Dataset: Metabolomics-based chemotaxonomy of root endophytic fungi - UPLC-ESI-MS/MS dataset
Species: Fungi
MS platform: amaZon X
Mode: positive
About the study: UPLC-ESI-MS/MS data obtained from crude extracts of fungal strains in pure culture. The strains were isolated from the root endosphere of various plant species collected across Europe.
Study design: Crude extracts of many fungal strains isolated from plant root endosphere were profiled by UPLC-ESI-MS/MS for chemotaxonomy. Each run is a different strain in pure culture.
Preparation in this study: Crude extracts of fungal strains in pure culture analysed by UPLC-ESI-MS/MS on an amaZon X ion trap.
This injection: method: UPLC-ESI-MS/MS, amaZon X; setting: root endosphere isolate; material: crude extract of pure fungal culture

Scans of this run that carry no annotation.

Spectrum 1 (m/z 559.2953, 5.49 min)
#Peak m/z;Relative
291.0575;0.44
291.2610;0.10
292.1033;0.11
293.1481;0.09
303.1507;0.10
337.0628;0.09
442.1443;0.10
496.0782;0.15
500.1201;0.22
501.1387;0.18
502.1572;0.13
504.1392;0.09
505.1758;0.13
512.1305;0.28
512.9211;0.11
515.1179;0.19
516.1218;0.14
522.1997;0.21
523.0787;0.20
524.1183;0.23
525.1609;0.11
526.0967;0.10
527.1444;0.10
539.2454;0.27
540.1750;1.00
541.1687;0.89
542.1493;0.41
543.1904;0.27

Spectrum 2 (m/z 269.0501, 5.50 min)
#Peak m/z;Relative
107.0839;0.33
123.0957;0.11
139.0726;0.10
141.0847;0.22
147.0159;0.10
149.1628;0.15
161.1005;0.15
163.1022;0.15
165.0769;0.49
171.0192;0.11
173.2235;0.13
175.1418;0.21
179.1038;0.10
181.0949;0.09
185.0844;0.17
189.0661;0.20
191.1228;0.10
203.0937;0.48
213.2320;0.13
215.1414;0.24
221.1401;0.31
231.0753;0.78
232.1392;0.14
233.1539;0.50
239.1114;0.14
249.0901;1.00
250.0581;0.19
251.0897;0.55

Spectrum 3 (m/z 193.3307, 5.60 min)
#Peak m/z;Relative
117.1470;0.06
133.0968;0.10
145.0463;0.05
147.1479;1.00
150.9596;0.05
173.1295;0.14
176.0531;0.05

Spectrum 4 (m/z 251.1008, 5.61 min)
#Peak m/z;Relative
147.1130;0.06
163.1431;0.06
193.0971;1.00
195.0964;0.11
203.1595;0.05
213.0730;0.14
231.0756;0.15
232.0780;0.05
233.1387;0.14

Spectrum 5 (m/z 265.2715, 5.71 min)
#Peak m/z;Relative
117.1050;0.08
121.1285;0.13
131.1405;0.12
133.1258;0.07
135.1156;0.15
143.1512;0.05
145.0808;0.53
147.0869;0.05
149.0694;0.08
157.1411;0.07
159.1166;0.73
161.1176;0.07
163.0572;0.34
167.1110;0.13
169.0856;0.12
177.0955;0.28
187.0932;0.39
189.1140;0.07
201.1291;0.07
205.1127;1.00
206.0954;0.04
219.0783;0.09
229.0505;0.05
247.1238;0.09

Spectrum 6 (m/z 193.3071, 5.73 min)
#Peak m/z;Relative
121.0199;0.04
123.0816;0.23
133.0832;0.08
135.0478;0.08
145.0531;0.06
147.1913;1.00
149.1591;0.16
157.1337;0.05
163.0531;0.20
167.0533;0.09
172.9338;0.12
173.1275;0.16
174.1153;0.09
175.1093;0.82

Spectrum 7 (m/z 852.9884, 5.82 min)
#Peak m/z;Relative
398.3225;0.28
399.3129;0.05
706.4302;1.00
707.3864;0.39
708.4767;0.12

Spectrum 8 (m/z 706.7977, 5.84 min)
#Peak m/z;Relative
380.3086;0.04
398.2989;0.75
399.3142;0.25
560.3345;1.00
561.3564;0.35
562.3582;0.09

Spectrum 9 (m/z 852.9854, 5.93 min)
#Peak m/z;Relative
398.3375;0.24
399.3698;0.06
706.4113;1.00
707.3878;0.46
708.3891;0.09

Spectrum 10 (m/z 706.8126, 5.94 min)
#Peak m/z;Relative
366.2451;0.05
369.1487;0.04
380.2504;0.11
384.2885;0.08
398.3150;0.70
399.3084;0.18
560.3407;1.00
561.3268;0.47
562.2618;0.05
581.5569;0.05
687.2675;0.05

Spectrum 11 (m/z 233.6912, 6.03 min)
#Peak m/z;Relative
119.1376;0.07
145.1128;0.06
157.1393;0.12
159.1309;0.08
173.0965;0.92
175.1060;1.00
187.1261;0.21
189.0943;0.14
191.1131;0.18
215.0951;0.41

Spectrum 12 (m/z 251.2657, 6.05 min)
#Peak m/z;Relative
123.0895;0.05
133.1628;0.05
135.1554;0.07
139.0824;0.08
145.1852;0.05
147.0991;0.10
149.1243;0.09
151.1135;0.06
157.1125;0.04
159.1456;0.19
161.1430;0.09
163.1620;0.13
165.0856;0.45
173.1301;0.31
175.1471;0.21
177.1201;0.11
187.1317;0.23
189.1370;0.19
191.0822;0.14
193.1482;0.08
197.1139;0.05
203.1187;0.16
205.1265;0.41
215.1332;0.83
221.1056;0.10
231.0684;0.11
233.1388;1.00
